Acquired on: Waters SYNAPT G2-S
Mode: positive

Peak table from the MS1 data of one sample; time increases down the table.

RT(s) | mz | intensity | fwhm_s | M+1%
734 | 253.9965 | 4.6e3 | 35 | -
734 | 563.3494 | 2.8e3 | 39 | -
737 | 459.3429 | 1.1e4 | 18 | -
737 | 575.3546 | 9.9e3 | 18 | -
737 | 481.2310 | 9.9e3 | 30 | -
737 | 508.3017 | 9.2e3 | 107 | -
737 | 584.3284 | 7.4e3 | 60 | -
737 | 329.2471 | 5.0e3 | 30 | -
737 | 153.0035 | 4.5e3 | 51 | -
742 | 203.1796 | 9.9e3 | 16 | -
742 | 573.2377 | 4.0e3 | 12 | -
742 | 134.9931 | 3.5e3 | 42 | -
746 | 494.2905 | 8.8e3 | 25 | -
746 | 137.0087 | 2.6e3 | 34 | -
755 | 521.2743 | 1.0e4 | 21 | -
758 | 425.3399 | 8.9e3 | 69 | -
758 | 195.0291 | 7.5e3 | 17 | -
758 | 524.3690 | 4.7e3 | 51 | -
758 | 595.3617 | 3.4e3 | 21 | -
758 | 498.2835 | 2.4e3 | 51 | -
764 | 240.0990 | 7.2e3 | 30 | -
764 | 166.0631 | 6.0e3 | 30 | -
772 | 258.1098 | 8.0e3 | 34 | -
776 | 608.2362 | 1.0e4 | 21 | -
776 | 293.2257 | 7.9e3 | 30 | -
776 | 398.2681 | 7.0e3 | 21 | -
776 | 527.3169 | 5.5e3 | 39 | -
785 | 481.2787 | 5.9e3 | 26 | -
785 | 608.3862 | 5.8e3 | 30 | -
785 | 155.0106 | 4.0e3 | 69 | -
785 | 509.3049 | 3.6e3 | 77 | -
788 | 522.2806 | 9.6e3 | 30 | -
793 | 802.4761 | 6.3e3 | 39 | 53
793 | 648.4237 | 6.0e3 | 17 | -
793 | 775.5635 | 4.3e3 | 30 | -
793 | 703.5707 | 2.2e3 | 26 | -
797 | 404.2454 | 7.0e3 | 26 | -
797 | 824.5480 | 6.1e3 | 30 | -
797 | 824.5647 | 5.4e3 | 26 | -
797 | 814.5507 | 4.2e3 | 30 | -
797 | 279.2313 | 3.9e3 | 34 | -
797 | 758.6343 | 3.2e3 | 30 | 59
797 | 422.2719 | 2.9e3 | 25 | -
797 | 798.5659 | 2.3e3 | 39 | -
802 | 558.3999 | 9.9e3 | 16 | -
802 | 602.4260 | 9.7e3 | 18 | -
802 | 550.6266 | 8.0e3 | 26 | 46
802 | 758.5205 | 4.4e3 | 77 | 72
802 | 527.8732 | 4.0e3 | 12 | -
806 | 719.4593 | 1.1e4 | 39 | -
806 | 790.5843 | 1.1e4 | 21 | -
806 | 848.5381 | 9.7e3 | 34 | -
806 | 753.5214 | 8.0e3 | 69 | -
806 | 761.4523 | 5.6e3 | 30 | -
806 | 840.5662 | 4.0e3 | 39 | -
806 | 768.4915 | 3.4e3 | 39 | -
806 | 123.1174 | 3.1e3 | 51 | -
806 | 839.5578 | 2.6e3 | 16 | -
806 | 792.5877 | 2.3e3 | 35 | -
806 | 760.2229 | 1.8e3 | 48 | -
810 | 421.2700 | 1.1e4 | 16 | -
810 | 461.2621 | 8.3e3 | 16 | -
815 | 614.4810 | 1.1e4 | 26 | -
815 | 570.4554 | 1.0e4 | 25 | -
815 | 814.5205 | 7.0e3 | 21 | -
815 | 421.3517 | 5.8e3 | 21 | -
815 | 843.6556 | 3.5e3 | 43 | -
818 | 175.1481 | 9.9e3 | 37 | -
818 | 241.1948 | 7.6e3 | 34 | -
818 | 795.5679 | 6.1e3 | 77 | -
818 | 758.6127 | 4.4e3 | 60 | -
818 | 443.3338 | 2.8e3 | 21 | -
818 | 766.5732 | 2.5e3 | 51 | -
823 | 678.4665 | 1.1e4 | 14 | -
823 | 480.3794 | 7.9e3 | 18 | -
823 | 807.6213 | 7.4e3 | 34 | -
823 | 747.4897 | 6.7e3 | 48 | -
823 | 698.4350 | 6.7e3 | 23 | -
823 | 671.4979 | 5.7e3 | 30 | -
823 | 807.2368 | 3.9e3 | 35 | -
823 | 829.4805 | 3.7e3 | 26 | -
823 | 311.2563 | 3.7e3 | 51 | -
823 | 806.9140 | 3.4e3 | 25 | -
823 | 807.0125 | 2.8e3 | 30 | -
823 | 807.1124 | 2.3e3 | 34 | 145
823 | 808.6451 | 2.0e3 | 35 | -
823 | 807.8962 | 1.8e3 | 18 | -
827 | 680.4826 | 9.8e3 | 16 | -
827 | 806.5109 | 8.9e3 | 53 | 74
827 | 702.4667 | 8.2e3 | 21 | 46
827 | 807.9546 | 3.6e3 | 39 | 90
827 | 807.9219 | 3.6e3 | 25 | 112
827 | 808.0903 | 3.5e3 | 25 | -
827 | 806.9623 | 3.4e3 | 30 | 110
827 | 807.9978 | 3.0e3 | 26 | 93
827 | 844.6549 | 2.5e3 | 21 | -
832 | 773.5493 | 3.9e3 | 56 | -
832 | 807.8674 | 2.8e3 | 34 | 95
832 | 807.4975 | 2.8e3 | 85 | 199
832 | 844.5910 | 2.6e3 | 42 | -
832 | 625.3201 | 2.5e3 | 77 | -
832 | 807.6467 | 2.3e3 | 30 | -
832 | 807.2118 | 1.9e3 | 34 | -
832 | 595.4688 | 1.8e3 | 21 | -
832 | 807.0354 | 1.4e3 | 34 | -
836 | 806.6214 | 1.1e4 | 48 | -
836 | 282.2785 | 6.5e3 | 18 | -
836 | 828.4696 | 4.1e3 | 37 | -
836 | 808.1673 | 3.2e3 | 21 | -
836 | 576.2360 | 2.9e3 | 30 | -
836 | 808.0167 | 2.5e3 | 35 | 131
840 | 804.6023 | 1.1e4 | 21 | -
840 | 838.5183 | 1.0e4 | 16 | -
840 | 830.5012 | 9.9e3 | 39 | -
840 | 748.5072 | 9.0e3 | 12 | 62
840 | 801.4587 | 4.7e3 | 39 | -
840 | 548.3478 | 4.2e3 | 17 | -
840 | 808.2122 | 3.4e3 | 26 | -
840 | 731.5328 | 3.1e3 | 55 | -
840 | 718.5323 | 2.9e3 | 16 | -
840 | 807.4790 | 2.8e3 | 47 | -
840 | 807.8030 | 2.4e3 | 42 | -
840 | 807.0780 | 2.0e3 | 34 | -
840 | 808.8242 | 1.9e3 | 30 | -
845 | 610.1813 | 9.9e3 | 21 | 60
845 | 738.5025 | 7.3e3 | 17 | -
845 | 520.3743 | 6.6e3 | 30 | -
845 | 283.2623 | 4.7e3 | 34 | -
845 | 760.4879 | 4.5e3 | 17 | -
845 | 806.4643 | 3.9e3 | 39 | -
845 | 425.3240 | 2.8e3 | 51 | -
845 | 464.2796 | 2.5e3 | 60 | -
848 | 678.4678 | 9.5e3 | 26 | 45
848 | 337.2521 | 1.8e3 | 56 | -
853 | 748.5222 | 9.0e3 | 17 | -
853 | 627.2913 | 5.8e3 | 42 | -
853 | 594.4110 | 5.7e3 | 21 | -
853 | 641.2676 | 5.3e3 | 39 | -
853 | 705.4883 | 4.6e3 | 17 | -
853 | 822.5964 | 4.2e3 | 104 | 73
853 | 802.5893 | 2.7e3 | 46 | -
853 | 730.5406 | 2.6e3 | 42 | -
857 | 836.5356 | 1.0e4 | 25 | 43
857 | 821.5158 | 1.0e4 | 21 | -
857 | 685.4323 | 9.9e3 | 17 | -
857 | 747.4919 | 8.7e3 | 21 | -
857 | 728.5191 | 8.6e3 | 46 | 42
857 | 667.2816 | 7.6e3 | 39 | 28
857 | 819.5666 | 7.1e3 | 30 | -
857 | 828.4957 | 6.6e3 | 14 | -
857 | 704.4817 | 6.3e3 | 34 | -
857 | 665.4552 | 6.2e3 | 69 | -
857 | 643.4653 | 6.1e3 | 26 | -
857 | 834.5200 | 5.9e3 | 47 | -
857 | 741.4439 | 5.1e3 | 34 | -
857 | 849.5516 | 5.0e3 | 17 | -
857 | 840.5403 | 3.4e3 | 51 | -
857 | 720.4647 | 2.3e3 | 60 | -
857 | 465.2367 | 2.0e3 | 39 | -
862 | 772.5457 | 9.6e3 | 74 | 39
862 | 776.5760 | 7.3e3 | 44 | 34
862 | 783.4337 | 6.4e3 | 44 | 64
862 | 823.5752 | 5.2e3 | 26 | -
862 | 684.1996 | 5.0e3 | 34 | 66
862 | 759.2175 | 4.6e3 | 51 | -
862 | 848.5660 | 4.6e3 | 60 | -
862 | 826.5914 | 4.4e3 | 51 | 49
862 | 837.5292 | 3.5e3 | 107 | -
862 | 646.2980 | 3.1e3 | 65 | -
862 | 834.5368 | 3.0e3 | 60 | -
862 | 682.2407 | 2.8e3 | 30 | -
862 | 463.2211 | 2.6e3 | 47 | -
862 | 589.4803 | 2.6e3 | 51 | -
862 | 601.2779 | 2.4e3 | 34 | -
866 | 798.5655 | 1.0e4 | 35 | 76
866 | 177.1124 | 7.8e3 | 21 | -
866 | 133.0863 | 6.9e3 | 30 | -
866 | 622.3044 | 4.4e3 | 60 | -
866 | 780.5060 | 4.1e3 | 21 | -
866 | 485.2036 | 1.8e3 | 30 | -
869 | 287.2363 | 7.1e3 | 56 | -
869 | 281.0506 | 5.9e3 | 12 | -
869 | 339.2886 | 5.0e3 | 26 | -
869 | 661.2609 | 4.5e3 | 60 | -
869 | 768.5886 | 4.3e3 | 42 | -
869 | 441.2385 | 2.9e3 | 51 | -
869 | 635.5220 | 2.2e3 | 82 | -
869 | 203.1791 | 1.9e3 | 42 | -
869 | 786.5336 | 1.9e3 | 30 | -
874 | 808.5180 | 1.1e4 | 26 | -
874 | 842.5862 | 6.1e3 | 30 | -
874 | 758.2187 | 5.6e3 | 60 | -
874 | 824.5798 | 4.8e3 | 39 | 41
874 | 760.2168 | 4.0e3 | 82 | -
874 | 699.2522 | 2.6e3 | 30 | -
874 | 335.0733 | 2.6e3 | 51 | -
874 | 700.2503 | 2.6e3 | 22 | -
878 | 812.6083 | 9.2e3 | 69 | 48
878 | 601.2495 | 8.9e3 | 17 | 31
878 | 590.3559 | 8.5e3 | 42 | -
878 | 794.6041 | 7.3e3 | 46 | 52
878 | 791.5697 | 6.7e3 | 30 | -
878 | 816.5764 | 6.5e3 | 76 | -
878 | 311.2364 | 5.9e3 | 35 | -
878 | 809.4480 | 5.6e3 | 30 | -
878 | 818.5750 | 5.4e3 | 30 | -
878 | 293.2255 | 5.3e3 | 26 | -
878 | 617.2233 | 4.6e3 | 17 | -
878 | 698.2515 | 3.3e3 | 42 | -
878 | 782.4581 | 2.8e3 | 47 | -
878 | 792.5934 | 2.6e3 | 42 | -
878 | 831.6325 | 2.4e3 | 52 | -
878 | 508.4113 | 1.5e3 | 26 | -
883 | 788.6062 | 1.2e4 | 81 | 35
883 | 789.6218 | 2.9e3 | 34 | -
883 | 561.2791 | 2.0e3 | 39 | -
883 | 550.6271 | 1.7e3 | 35 | -
887 | 783.4898 | 4.3e3 | 55 | 93
887 | 534.3892 | 3.8e3 | 52 | -
887 | 784.2348 | 3.2e3 | 30 | -
892 | 436.2489 | 5.7e3 | 25 | -
892 | 787.5107 | 5.2e3 | 21 | -
892 | 784.1362 | 3.6e3 | 25 | -
892 | 783.9555 | 3.5e3 | 30 | -
892 | 782.9547 | 3.3e3 | 16 | -
892 | 798.5060 | 3.2e3 | 44 | -
892 | 843.5888 | 2.1e3 | 30 | -
892 | 810.4532 | 1.8e3 | 21 | -
896 | 309.2207 | 7.0e3 | 21 | -
896 | 494.1720 | 5.6e3 | 17 | -
896 | 782.7588 | 5.3e3 | 25 | 47
896 | 783.7664 | 5.0e3 | 21 | -
896 | 555.2650 | 4.0e3 | 25 | -
896 | 773.5837 | 3.8e3 | 64 | -
896 | 472.1907 | 3.7e3 | 17 | -
896 | 830.6268 | 2.7e3 | 21 | -
899 | 251.0467 | 1.1e4 | 16 | -
899 | 419.2335 | 1.0e4 | 16 | -
899 | 478.1982 | 9.7e3 | 17 | -
899 | 475.2957 | 9.1e3 | 16 | -
899 | 783.5213 | 7.4e3 | 39 | 54
899 | 357.1464 | 6.2e3 | 30 | -
899 | 839.5588 | 4.9e3 | 42 | -
899 | 795.5245 | 3.8e3 | 26 | -
899 | 784.1967 | 3.3e3 | 35 | 107
899 | 817.5760 | 3.3e3 | 47 | -
899 | 579.5322 | 3.0e3 | 77 | -
899 | 554.2537 | 2.4e3 | 47 | -
899 | 788.4701 | 2.2e3 | 35 | -
904 | 473.2650 | 1.1e4 | 25 | 27
904 | 708.5082 | 6.6e3 | 21 | -
904 | 776.4586 | 6.0e3 | 26 | -
904 | 802.4750 | 5.3e3 | 47 | 59
904 | 747.5732 | 4.9e3 | 47 | -
904 | 581.2821 | 4.5e3 | 34 | -
904 | 547.2414 | 4.1e3 | 30 | -
904 | 553.2498 | 3.5e3 | 26 | -
904 | 773.5444 | 3.3e3 | 64 | -
904 | 770.5251 | 2.0e3 | 25 | -
904 | 783.1349 | 1.8e3 | 25 | -
908 | 573.4863 | 6.2e3 | 30 | -
908 | 715.5063 | 5.6e3 | 17 | -
908 | 797.5075 | 4.4e3 | 25 | -
908 | 387.2876 | 3.5e3 | 63 | -
908 | 541.2906 | 3.2e3 | 25 | -
913 | 816.5493 | 1.1e4 | 17 | 23
913 | 746.5603 | 1.0e4 | 72 | -
913 | 221.1381 | 1.0e4 | 17 | -
913 | 133.0865 | 9.9e3 | 17 | -
913 | 810.5087 | 9.6e3 | 23 | -
913 | 840.5807 | 7.4e3 | 34 | 73
913 | 377.8045 | 6.4e3 | 21 | -
913 | 782.4743 | 4.7e3 | 39 | 53
913 | 815.5270 | 4.5e3 | 21 | -
913 | 784.5050 | 4.4e3 | 34 | -
913 | 811.5275 | 3.6e3 | 35 | -
913 | 740.4612 | 3.6e3 | 26 | -
913 | 846.6039 | 2.8e3 | 47 | 61
917 | 788.5398 | 1.0e4 | 25 | 57
917 | 177.1123 | 1.0e4 | 17 | -
917 | 746.5696 | 8.8e3 | 47 | -
917 | 772.5847 | 7.5e3 | 42 | -
917 | 785.4483 | 6.7e3 | 39 | 55
917 | 775.5690 | 4.1e3 | 39 | 65
917 | 649.5161 | 4.0e3 | 35 | -
917 | 781.4915 | 3.8e3 | 26 | -
917 | 808.4821 | 2.1e3 | 42 | -
922 | 830.5044 | 1.1e4 | 30 | -
922 | 441.2958 | 6.9e3 | 17 | -
922 | 706.5343 | 6.2e3 | 21 | -
922 | 784.4832 | 5.7e3 | 17 | -
922 | 818.6121 | 3.0e3 | 17 | -
922 | 801.5084 | 2.3e3 | 30 | -
922 | 124.0873 | 2.1e3 | 74 | -
926 | 743.4602 | 1.1e4 | 46 | 45
926 | 841.4962 | 5.7e3 | 26 | -
926 | 844.6001 | 5.6e3 | 21 | 48
926 | 806.4913 | 4.0e3 | 21 | -
926 | 619.4676 | 3.2e3 | 35 | -
926 | 386.2757 | 1.4e3 | 25 | -
929 | 759.4336 | 8.8e3 | 26 | 56
929 | 703.5715 | 7.4e3 | 47 | 46
929 | 371.1619 | 6.8e3 | 12 | -
929 | 701.5568 | 6.7e3 | 25 | 42
929 | 465.2346 | 6.4e3 | 17 | -
929 | 587.2946 | 5.7e3 | 17 | -
929 | 669.2958 | 5.2e3 | 16 | -
929 | 807.4986 | 4.7e3 | 30 | -
929 | 443.2520 | 4.5e3 | 17 | -
929 | 635.2534 | 3.8e3 | 21 | -
929 | 838.5015 | 3.8e3 | 16 | -
929 | 723.5379 | 3.6e3 | 21 | -
929 | 271.2415 | 3.3e3 | 17 | -
929 | 561.2816 | 3.2e3 | 21 | -
929 | 629.3063 | 3.0e3 | 16 | -
929 | 508.4102 | 2.1e3 | 16 | -
934 | 830.4904 | 8.7e3 | 14 | -
934 | 155.0106 | 7.7e3 | 25 | -
934 | 810.5248 | 7.4e3 | 47 | -
934 | 317.0627 | 6.3e3 | 25 | -
934 | 784.5102 | 5.8e3 | 17 | -
934 | 834.5223 | 4.4e3 | 14 | -
934 | 441.2385 | 4.4e3 | 21 | -
934 | 719.4618 | 4.3e3 | 25 | 46
934 | 335.0735 | 4.2e3 | 17 | -
934 | 725.5529 | 4.1e3 | 25 | -
934 | 735.4348 | 4.0e3 | 17 | -
934 | 464.3847 | 3.0e3 | 17 | -
934 | 651.5314 | 2.3e3 | 21 | -
934 | 104.1074 | 2.0e3 | 25 | -
934 | 203.1794 | 1.5e3 | 17 | -
934 | 522.3531 | 1.4e3 | 25 | -
938 | 548.2947 | 1.1e4 | 17 | -
938 | 508.3015 | 1.0e4 | 17 | -
938 | 546.3517 | 7.9e3 | 21 | 42
938 | 106.0504 | 7.3e3 | 17 | -
938 | 421.2703 | 6.8e3 | 21 | -
938 | 520.2646 | 5.7e3 | 21 | -
938 | 393.2396 | 5.3e3 | 17 | -
938 | 562.3247 | 4.1e3 | 21 | -
938 | 579.2903 | 2.6e3 | 21 | -
947 | 449.2649 | 5.5e3 | 17 | -
947 | 507.2671 | 4.9e3 | 17 | -
952 | 763.1853 | 3.9e3 | 33 | -
952 | 810.5403 | 3.8e3 | 30 | -
955 | 763.5019 | 6.9e3 | 16 | -
955 | 848.4952 | 5.4e3 | 24 | -
955 | 814.7707 | 5.0e3 | 16 | -
955 | 560.2612 | 3.7e3 | 38 | -
955 | 841.5036 | 3.1e3 | 33 | -
959 | 814.4769 | 9.7e3 | 17 | -
959 | 808.8934 | 5.7e3 | 26 | -
959 | 827.0482 | 5.6e3 | 16 | -
959 | 793.0919 | 4.5e3 | 12 | -
959 | 799.4692 | 4.1e3 | 16 | -
959 | 808.7896 | 3.5e3 | 21 | -
959 | 824.9321 | 3.1e3 | 21 | -
964 | 808.8398 | 6.4e3 | 21 | -
964 | 141.9589 | 4.6e3 | 26 | -
968 | 230.8897 | 7.4e3 | 29 | -
968 | 217.8599 | 2.7e3 | 20 | -
973 | 301.0748 | 2.7e3 | 45 | -
973 | 672.1518 | 1.6e3 | 20 | -
973 | 481.2807 | 1.3e3 | 37 | -
976 | 520.2690 | 3.2e3 | 28 | -
976 | 136.0623 | 2.3e3 | 25 | -
976 | 348.0706 | 2.1e3 | 20 | -
976 | 295.8364 | 1.8e3 | 28 | -
976 | 554.2469 | 1.7e3 | 99 | -
976 | 551.1975 | 1.6e3 | 32 | -
976 | 464.2809 | 1.2e3 | 24 | -
976 | 408.7897 | 8.3e2 | 28 | -
976 | 414.2681 | 8.1e2 | 43 | -
981 | 538.2784 | 3.7e3 | 145 | -
981 | 463.2694 | 2.8e3 | 32 | -
981 | 355.2624 | 2.3e3 | 15 | -
981 | 347.8163 | 1.5e3 | 36 | -
981 | 496.3370 | 1.5e3 | 20 | -
981 | 546.3507 | 1.3e3 | 24 | -
981 | 536.2346 | 1.2e3 | 17 | -
981 | 569.2117 | 6.7e2 | 40 | -
984 | 542.2496 | 1.4e3 | 24 | -
984 | 544.3346 | 9.2e2 | 12 | -
984 | 317.8175 | 6.8e2 | 28 | -
984 | 302.0769 | 6.1e2 | 24 | -
984 | 533.1866 | 6.0e2 | 40 | -
984 | 536.2627 | 5.1e2 | 32 | -
984 | 379.7917 | 4.3e2 | 28 | -
984 | 395.7962 | 4.2e2 | 64 | -
988 | 518.3190 | 2.8e3 | 41 | -
988 | 412.7629 | 8.2e2 | 25 | -
988 | 396.7939 | 7.1e2 | 76 | -
988 | 262.8619 | 6.8e2 | 20 | -
988 | 308.8674 | 6.2e2 | 72 | -
988 | 542.3199 | 6.0e2 | 40 | -
988 | 411.7540 | 5.4e2 | 44 | -
988 | 335.8228 | 3.3e2 | 25 | -
993 | 279.8642 | 1.4e3 | 61 | -
993 | 539.2825 | 1.1e3 | 95 | -
993 | 392.8122 | 8.5e2 | 25 | -
